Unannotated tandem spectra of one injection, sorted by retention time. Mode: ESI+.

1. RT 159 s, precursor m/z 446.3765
195.2407 [2]
234.0187 [2]
235.1631 [4]
249.1107 [3]
267.2192 [8]
385.2011 [4]
404.2474 [3]
407.6942 [2]
410.1604 [2]
411.9417 [3]
418.9990 [2]
421.2680 [2]
426.3500 [4]
427.0728 [4]
428.2697 [100]
429.0035 [11]
429.2879 [33]
430.1789 [6]

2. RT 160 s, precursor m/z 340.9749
111.1068 [20]
135.1100 [19]
189.8658 [14]
236.1459 [20]
247.2377 [15]
265.1551 [34]
267.2344 [19]
280.8344 [20]
282.2373 [29]
285.0566 [20]
285.3352 [20]
294.0848 [17]
312.1154 [14]
322.2825 [100]
323.0663 [24]
324.1256 [29]
324.8969 [18]
330.7407 [30]

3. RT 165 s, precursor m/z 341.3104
109.1333 [66]
116.1441 [41]
137.1217 [57]
178.1132 [39]
220.9597 [59]
229.9903 [46]
239.0222 [57]
241.9623 [90]
247.9911 [38]
263.1283 [96]
264.9281 [46]
266.2369 [57]
282.2331 [100]
295.8034 [34]
322.2247 [98]
323.1585 [42]
324.1426 [67]
324.3383 [85]

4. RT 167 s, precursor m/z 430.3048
310.1458 [100]
327.2724 [11]
329.3040 [12]
334.0242 [14]
376.9594 [21]
383.9525 [12]
386.0917 [32]
398.1267 [12]
399.1261 [22]
402.1357 [14]
402.3554 [14]
403.4914 [17]
404.2444 [17]
407.1780 [22]
412.2079 [28]
413.2698 [24]
413.7570 [12]
414.1912 [12]

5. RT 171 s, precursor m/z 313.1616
103.0714 [37]
125.0218 [17]
145.0449 [30]
148.9905 [17]
165.1241 [23]
174.9641 [15]
177.0554 [100]
177.9141 [24]
188.0298 [39]
227.1468 [18]
237.1119 [25]
240.9207 [22]
248.0531 [16]
267.1851 [16]
282.0812 [24]
293.1038 [37]
295.0601 [35]
297.2012 [24]

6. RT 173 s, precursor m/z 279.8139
107.0487 [30]
135.0896 [51]
147.0214 [50]
163.0693 [71]
175.2112 [45]
177.0063 [60]
181.1156 [31]
192.0216 [34]
199.2407 [36]
204.9768 [99]
219.0844 [38]
243.1426 [34]
245.1643 [80]
260.0146 [35]
261.1762 [100]
262.0635 [37]
262.8107 [100]
263.1328 [59]

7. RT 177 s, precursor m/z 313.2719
123.0531 [29]
125.0533 [29]
151.1780 [27]
155.9907 [29]
176.9736 [100]
187.7825 [30]
188.0570 [39]
219.1134 [44]
237.2207 [24]
257.1687 [28]
264.1160 [55]
265.8969 [34]
267.2310 [43]
293.0601 [44]
294.0549 [70]
295.2024 [63]
296.0856 [31]
311.2273 [33]

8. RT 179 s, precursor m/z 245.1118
116.9905 [10]
120.0362 [78]
141.0561 [10]
159.0626 [31]
167.1786 [24]
171.0842 [24]
175.0719 [23]
185.0665 [34]
186.1960 [63]
199.1357 [55]
201.1158 [16]
203.1779 [13]
215.0751 [26]
217.0192 [100]
222.8967 [10]
225.0225 [25]
225.2056 [14]
226.9940 [23]

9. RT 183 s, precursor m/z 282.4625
125.0711 [12]
128.0964 [8]
135.0834 [18]
149.0763 [13]
153.0478 [8]
163.0816 [13]
165.0898 [12]
175.1799 [8]
177.1099 [12]
184.1937 [13]
191.1219 [17]
193.1407 [14]
198.1840 [13]
247.2417 [100]
248.2487 [14]
263.1085 [16]
265.1895 [92]
266.2634 [9]

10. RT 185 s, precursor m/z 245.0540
120.1104 [63]
160.9594 [13]
167.1781 [24]
173.0662 [26]
174.2096 [14]
175.1780 [22]
180.9901 [14]
183.1218 [54]
185.1017 [100]
186.1708 [15]
187.2199 [17]
189.1779 [28]
199.1925 [53]
201.1157 [20]
215.1155 [16]
217.0608 [50]
226.0162 [63]
227.1266 [73]

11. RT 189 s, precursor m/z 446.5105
173.0218 [3]
217.0362 [4]
224.1919 [3]
294.0811 [3]
340.1034 [2]
375.1467 [3]
387.0675 [4]
398.8968 [3]
401.1389 [2]
410.2334 [10]
411.2020 [5]
427.0798 [7]
427.8202 [2]
428.2901 [100]
429.3071 [19]
430.2443 [11]
436.3088 [2]
438.3655 [2]

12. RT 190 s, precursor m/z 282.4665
109.1222 [10]
121.0674 [9]
123.1184 [14]
135.1138 [21]
142.1169 [13]
148.1468 [9]
149.1575 [10]
163.0877 [22]
177.0902 [9]
210.9773 [19]
245.2049 [11]
247.1542 [99]
247.2625 [12]
248.1674 [14]
264.1536 [9]
265.1823 [100]
265.3155 [10]
266.2173 [15]

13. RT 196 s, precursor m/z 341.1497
143.8655 [21]
185.1155 [19]
213.1780 [20]
217.9809 [51]
226.1780 [24]
237.9592 [21]
252.8657 [17]
281.9593 [24]
282.2522 [36]
295.0530 [35]
297.2091 [18]
306.9880 [22]
312.8344 [26]
313.2209 [33]
318.7723 [28]
321.1444 [37]
323.1763 [100]
323.9597 [17]

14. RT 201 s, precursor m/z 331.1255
146.0118 [5]
163.9559 [4]
177.0529 [5]
227.0091 [5]
230.1866 [3]
237.0839 [9]
238.0628 [4]
240.9906 [4]
241.9600 [4]
287.3342 [5]
303.0873 [3]
306.9881 [5]
311.1602 [6]
312.0289 [15]
313.1802 [100]
313.3493 [36]
314.1850 [28]
314.3574 [5]

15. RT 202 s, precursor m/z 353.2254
143.9903 [29]
164.9464 [30]
184.1453 [31]
264.9648 [38]
265.8968 [33]
284.9128 [69]
287.0217 [34]
289.1486 [29]
308.1481 [48]
310.2718 [62]
310.7959 [34]
322.0001 [29]
331.1157 [29]
331.8358 [36]
333.2891 [44]
334.0690 [71]
335.0884 [100]
336.1053 [55]

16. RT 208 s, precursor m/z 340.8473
145.1672 [28]
156.9910 [21]
178.0217 [25]
179.0529 [21]
211.0530 [24]
214.9550 [17]
236.1783 [18]
245.9989 [34]
281.0136 [36]
283.0220 [18]
296.0036 [45]
312.0850 [20]
314.1668 [22]
320.9608 [39]
321.1292 [45]
322.2281 [100]
323.0406 [36]
325.0293 [30]

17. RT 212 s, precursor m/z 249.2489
129.0251 [16]
131.1264 [24]
141.0518 [11]
143.0161 [10]
147.1174 [10]
157.0648 [39]
159.0007 [55]
161.0610 [46]
187.0053 [100]
187.1219 [15]
188.0393 [9]
189.0571 [83]
199.0128 [18]
204.0019 [46]
215.9657 [13]
216.9957 [11]
221.0668 [70]
231.0350 [60]

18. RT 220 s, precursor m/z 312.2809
117.0205 [6]
145.0443 [75]
146.0262 [8]
175.0201 [8]
176.1043 [3]
177.0142 [100]
177.9872 [7]
178.1704 [2]
187.9924 [65]
189.0416 [9]
206.0100 [2]
262.8457 [2]

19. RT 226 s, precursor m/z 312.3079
136.9656 [5]
145.0396 [100]
145.9722 [22]
175.1825 [5]
176.1005 [11]
177.0377 [81]
178.0112 [27]
187.1153 [5]
188.0128 [96]
199.8655 [6]
237.2309 [7]
255.0805 [7]
257.0532 [6]
266.2729 [8]
269.0399 [5]
293.1505 [6]
295.0770 [14]
295.9639 [5]

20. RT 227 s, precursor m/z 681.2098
323.9658 [43]
342.0480 [45]
352.0692 [94]
365.9596 [42]
395.0006 [59]
397.9987 [49]
416.3344 [52]
459.0770 [47]
460.4482 [77]
545.3801 [46]
623.1395 [59]
628.4906 [67]
632.9371 [57]
645.0209 [50]
646.7736 [55]
652.3030 [100]
662.0511 [86]
671.3982 [61]

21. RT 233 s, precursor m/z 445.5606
133.0549 [12]
145.0020 [8]
177.0756 [6]
189.0070 [7]
195.1290 [6]
215.0310 [6]
233.9601 [4]
251.0224 [9]
283.0764 [4]
294.8634 [5]
339.2332 [5]
357.1302 [12]
401.2424 [10]
410.1998 [4]
426.2426 [100]
427.2559 [39]
428.2797 [43]
429.2703 [13]

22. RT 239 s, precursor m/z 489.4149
145.0666 [73]
171.1331 [35]
177.0169 [74]
189.1063 [44]
207.0385 [27]
215.0652 [74]
221.0886 [35]
239.0808 [66]
251.0581 [54]
283.1565 [53]
295.1154 [74]
339.1608 [39]
357.1182 [45]
366.0733 [36]
401.1449 [100]
402.1822 [22]
445.2227 [83]
471.1865 [33]

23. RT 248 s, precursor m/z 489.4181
177.0137 [69]
251.1628 [73]
295.0836 [100]
326.1066 [40]
327.1279 [48]
339.0047 [78]
383.1562 [39]
401.2005 [82]
428.3705 [79]
443.0290 [53]
443.4293 [56]
445.1419 [65]
453.1227 [45]
455.2675 [67]
470.1035 [85]
471.1950 [47]
472.1279 [74]
473.1096 [47]

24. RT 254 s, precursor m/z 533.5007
177.0715 [62]
189.0741 [27]
215.0706 [31]
221.0988 [48]
239.1045 [38]
251.0999 [26]
283.0930 [51]
327.1297 [37]
339.2137 [50]
427.1803 [30]
445.1514 [73]
446.1457 [24]
470.0418 [100]
472.3329 [37]
489.1754 [67]
514.1159 [54]
514.9188 [46]
515.1495 [73]

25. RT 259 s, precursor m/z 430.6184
157.1295 [11]
169.0611 [17]
193.0919 [26]
206.1682 [14]
207.0816 [26]
209.1174 [17]
219.0734 [22]
234.1090 [97]
235.1398 [20]
249.1088 [14]
251.1307 [14]
267.1146 [100]
368.2859 [11]
394.2445 [19]
398.2553 [93]
399.2409 [30]
412.2806 [56]
413.2895 [19]

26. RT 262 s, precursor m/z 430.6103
142.9630 [21]
157.1479 [26]
179.1095 [18]
180.9904 [32]
195.0507 [36]
207.0898 [19]
209.0216 [21]
219.1039 [20]
234.1203 [55]
249.0683 [39]
267.1234 [100]
308.0844 [22]
368.2841 [24]
394.2751 [25]
398.2281 [94]
412.2187 [82]
413.0226 [18]
413.2895 [41]

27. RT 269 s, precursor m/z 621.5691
188.8676 [35]
215.1094 [39]
233.0333 [42]
238.9812 [36]
239.1979 [40]
259.0302 [68]
283.1323 [70]
308.3662 [59]
339.0996 [65]
374.7720 [36]
383.2931 [54]
445.1943 [37]
515.2571 [47]
533.2229 [100]
577.1083 [46]
577.3884 [53]
587.2229 [35]
604.1511 [50]

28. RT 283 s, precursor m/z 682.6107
283.1362 [4]
312.0997 [3]
342.0928 [3]
370.0808 [2]
371.1499 [5]
469.1457 [2]
528.1228 [2]
621.3079 [2]
645.1272 [3]
647.1703 [2]
663.1061 [15]
663.2704 [4]
664.2194 [5]
665.2957 [100]
666.2678 [18]

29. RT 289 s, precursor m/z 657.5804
347.1143 [8]
414.0017 [2]
415.0311 [2]
486.1690 [6]
487.0865 [5]
503.1028 [11]
504.1134 [12]
505.0609 [3]
620.0483 [51]
621.0677 [27]
622.0859 [18]
638.1390 [5]
639.1118 [100]
640.1082 [38]
641.1125 [3]

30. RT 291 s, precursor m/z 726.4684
401.0984 [5]
403.1386 [7]
415.3247 [5]
418.0001 [28]
578.2837 [17]
589.9513 [10]
688.1053 [7]
689.0877 [31]
690.1670 [23]
706.2405 [6]
707.0726 [10]
708.1658 [7]
709.3098 [100]
710.2898 [19]
720.3796 [7]
721.3509 [13]
724.3813 [69]
724.5961 [6]

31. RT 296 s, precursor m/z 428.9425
197.1125 [22]
209.0247 [23]
220.9899 [19]
250.0678 [20]
251.1065 [32]
283.1287 [50]
284.2798 [24]
302.1732 [19]
352.2316 [24]
368.2756 [35]
394.1924 [19]
396.2565 [100]
397.2874 [44]
398.3400 [21]
410.3034 [98]
411.1879 [43]
413.2500 [27]
421.2127 [87]

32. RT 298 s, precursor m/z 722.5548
396.3046 [4]
414.3008 [16]
415.2797 [3]
558.2354 [4]
559.3604 [2]
576.3217 [44]
577.3405 [15]
578.3723 [3]
704.4050 [100]
704.6285 [7]
705.3534 [50]
706.3431 [12]
720.4142 [7]

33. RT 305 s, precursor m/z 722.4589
396.2752 [3]
414.3791 [5]
558.3170 [3]
576.3162 [24]
577.3260 [6]
704.4305 [100]
704.7006 [3]
705.3729 [47]
706.3881 [11]
720.4460 [6]

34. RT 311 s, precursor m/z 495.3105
236.0481 [17]
261.9995 [39]
263.0082 [5]
289.0825 [3]
303.0486 [6]
319.0825 [9]
320.0719 [3]
321.0543 [11]
322.1555 [3]
346.9865 [3]
411.0432 [14]
428.4618 [2]
429.0830 [100]
430.0751 [27]
431.0525 [4]
447.0628 [15]
448.0540 [4]
476.9939 [9]

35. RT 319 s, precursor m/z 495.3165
175.9534 [10]
236.0573 [9]
262.0247 [56]
263.0266 [19]
303.0341 [11]
319.0055 [6]
321.0739 [16]
393.0656 [8]
411.0570 [11]
429.0633 [100]
430.0649 [29]
447.0521 [32]
448.0639 [7]
459.1247 [6]
476.1091 [5]
477.0549 [12]
478.0994 [11]
479.1411 [6]

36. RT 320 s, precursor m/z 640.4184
443.1186 [2]
460.1320 [7]
461.1028 [8]
462.1200 [2]
486.0970 [32]
487.0835 [9]
488.1359 [35]
488.7980 [3]
489.0953 [10]
503.1764 [4]
504.0888 [6]
510.0055 [2]
621.1030 [10]
621.3020 [4]
622.2308 [18]
623.1135 [100]
624.1546 [20]
625.1652 [4]

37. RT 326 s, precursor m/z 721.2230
251.2108 [4]
380.2475 [7]
381.2261 [4]
394.3357 [7]
396.2965 [15]
397.3117 [3]
412.2689 [48]
413.2533 [15]
414.2768 [25]
414.4403 [5]
415.2964 [9]
574.2986 [100]
575.2793 [43]
576.3092 [93]
577.3459 [29]
690.2833 [4]
704.3593 [39]
705.3704 [15]

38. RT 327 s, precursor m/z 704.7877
364.2130 [4]
378.2322 [6]
396.2910 [31]
397.2803 [4]
558.3083 [100]
559.3433 [32]
560.3219 [8]

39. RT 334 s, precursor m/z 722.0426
396.3100 [5]
397.2933 [2]
398.3717 [5]
399.2928 [2]
414.3213 [37]
415.3285 [6]
416.2669 [2]
574.3192 [4]
575.3171 [3]
576.3229 [100]
577.2986 [35]
578.2386 [6]
578.4285 [2]
662.3475 [2]
704.3452 [5]
720.4208 [6]

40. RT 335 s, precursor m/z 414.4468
141.0202 [17]
142.0138 [14]
147.0933 [12]
155.0388 [12]
159.0244 [15]
169.0435 [26]
197.1126 [9]
340.2445 [9]
354.0382 [9]
366.2280 [13]
367.1267 [14]
370.3318 [10]
382.2716 [100]
383.2736 [44]
395.2192 [28]
396.2667 [46]
397.2605 [13]
412.2436 [42]

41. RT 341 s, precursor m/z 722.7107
378.3028 [50]
379.2708 [12]
380.2974 [12]
396.3485 [21]
398.3662 [19]
399.3581 [5]
414.3397 [43]
415.3125 [5]
416.3822 [5]
575.3588 [5]
576.3227 [100]
577.2852 [34]
578.3417 [24]
702.3652 [5]
704.3907 [72]
705.3521 [26]
706.4160 [7]
720.3568 [25]

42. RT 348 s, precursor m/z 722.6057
378.3281 [8]
394.2990 [21]
395.3061 [10]
396.2668 [6]
412.2878 [15]
413.3325 [7]
414.3330 [37]
415.3223 [7]
560.2483 [6]
574.2964 [21]
575.2927 [15]
576.3293 [100]
577.3285 [32]
578.3326 [5]
704.3820 [42]
705.3895 [21]
706.3940 [4]
720.3842 [93]

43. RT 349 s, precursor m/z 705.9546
364.2841 [13]
365.2565 [9]
366.2776 [11]
367.3265 [5]
380.3279 [21]
382.2803 [7]
396.2905 [18]
397.2716 [13]
398.3553 [20]
399.3150 [7]
526.3546 [5]
527.2793 [5]
558.3188 [57]
559.3467 [29]
560.3229 [83]
561.3235 [25]
688.2792 [9]
704.4035 [100]

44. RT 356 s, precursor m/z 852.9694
380.3478 [3]
398.3279 [21]
399.3119 [6]
560.4016 [2]
706.4299 [100]
707.3979 [43]
708.3904 [9]

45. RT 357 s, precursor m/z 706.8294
380.3312 [3]
381.3742 [2]
398.3498 [31]
399.3392 [9]
560.3832 [100]
561.3043 [35]
562.3259 [6]

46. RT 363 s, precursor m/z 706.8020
367.2646 [4]
380.3157 [6]
398.3091 [34]
399.3475 [12]
400.3455 [3]
560.3395 [100]
561.3514 [37]
562.3397 [8]

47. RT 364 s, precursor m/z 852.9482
380.2758 [3]
398.3408 [25]
399.2806 [7]
560.3107 [4]
706.4180 [100]
707.3898 [40]
708.3799 [13]

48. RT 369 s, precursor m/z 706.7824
380.3224 [6]
381.2622 [3]
398.3041 [31]
399.3187 [9]
560.3337 [100]
561.3477 [40]
562.3734 [7]

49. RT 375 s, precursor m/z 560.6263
366.2845 [8]
367.3089 [2]
380.3300 [17]
381.3578 [4]
384.2959 [4]
398.2924 [100]
399.3236 [20]
400.3325 [6]
542.3267 [5]
544.3290 [4]

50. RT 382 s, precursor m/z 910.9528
366.2932 [3]
380.3006 [5]
381.3384 [2]
398.3375 [48]
399.3015 [12]
706.4052 [26]
707.4291 [16]
708.3174 [3]
762.3528 [2]
764.4295 [100]
765.4036 [34]
766.4099 [13]
850.4468 [22]
851.4414 [15]
852.4588 [4]
872.3539 [2]
891.3546 [3]
908.5385 [4]

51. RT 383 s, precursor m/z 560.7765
170.9907 [2]
366.2252 [5]
367.3164 [5]
380.3744 [18]
381.2801 [10]
384.3196 [5]
395.1157 [3]
398.3182 [100]
399.2917 [25]
400.2296 [4]
454.0537 [2]
523.0407 [4]
531.3993 [2]
541.3260 [2]
542.2090 [9]
542.4247 [5]
543.0337 [4]
543.2982 [5]

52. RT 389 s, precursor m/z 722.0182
394.2498 [3]
412.2684 [13]
413.3133 [9]
574.3687 [48]
575.3466 [29]
576.3561 [11]
688.3339 [2]
690.3303 [9]
691.4382 [6]
704.3926 [30]
705.3767 [9]
706.4430 [3]
720.4092 [100]

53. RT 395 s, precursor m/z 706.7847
380.2274 [4]
398.3108 [35]
399.3207 [9]
560.3463 [100]
561.3420 [38]
562.3219 [6]

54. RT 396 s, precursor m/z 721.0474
213.1690 [13]
251.1886 [10]
377.1665 [11]
395.2483 [10]
396.2357 [11]
412.3521 [34]
413.2366 [18]
561.2565 [8]
574.3489 [90]
575.3024 [41]
576.3196 [19]
617.3367 [22]
690.3616 [58]
691.4050 [9]
703.3619 [55]
704.3207 [100]
705.4067 [17]
718.3317 [9]

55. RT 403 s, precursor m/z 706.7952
366.2863 [2]
380.2912 [4]
381.3434 [2]
398.2924 [30]
399.3502 [7]
560.3314 [100]
561.3470 [37]
562.3428 [5]

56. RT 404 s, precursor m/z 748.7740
300.1159 [2]
380.3438 [8]
381.2744 [3]
398.2656 [5]
440.3199 [6]
499.0105 [3]
526.4151 [4]
527.3690 [4]
542.2748 [2]
602.3269 [100]
603.3435 [40]
604.3234 [10]
685.1678 [2]
688.3914 [9]
690.3455 [3]
701.0717 [5]
729.9264 [3]
732.5090 [3]

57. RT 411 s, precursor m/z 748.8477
380.3284 [10]
381.1526 [6]
398.3199 [7]
497.1639 [4]
526.3052 [4]
602.3147 [100]
603.3170 [39]
604.1866 [8]
631.1357 [5]
688.3034 [15]
688.5007 [6]
689.2391 [6]
689.4747 [10]
728.9825 [6]
730.0787 [6]
731.0225 [5]
731.2202 [4]
746.4490 [5]

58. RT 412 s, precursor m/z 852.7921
380.4567 [3]
398.3290 [21]
399.3321 [7]
561.4048 [3]
706.4213 [100]
707.3840 [46]
708.3801 [11]
833.1941 [2]

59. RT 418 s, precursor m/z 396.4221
143.0517 [21]
145.0993 [24]
150.1160 [30]
152.1612 [65]
157.0858 [28]
162.1526 [14]
164.1151 [55]
166.1363 [100]
171.0669 [31]
185.0294 [12]
213.1230 [13]
232.2657 [12]
325.2615 [25]
378.2531 [27]
379.2459 [20]
380.3035 [14]
381.2217 [12]
394.3641 [45]

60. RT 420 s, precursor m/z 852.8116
380.3113 [2]
398.3091 [28]
399.3655 [7]
400.2862 [2]
560.3488 [3]
706.4208 [100]
707.3786 [56]
708.3604 [11]

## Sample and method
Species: Fungi
Instrument: amaZon X
Study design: Crude extracts of many fungal strains isolated from plant root endosphere were profiled by UPLC-ESI-MS/MS for chemotaxonomy. Each run is a different strain in pure culture.
Preparation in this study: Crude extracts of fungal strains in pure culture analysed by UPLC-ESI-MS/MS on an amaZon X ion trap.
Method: UPLC-ESI-MS/MS, amaZon X
Material: crude extract of pure fungal culture
Setting: root endosphere isolate
Data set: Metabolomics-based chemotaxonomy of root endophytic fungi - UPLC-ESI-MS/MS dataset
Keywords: Endophytes, Fungi
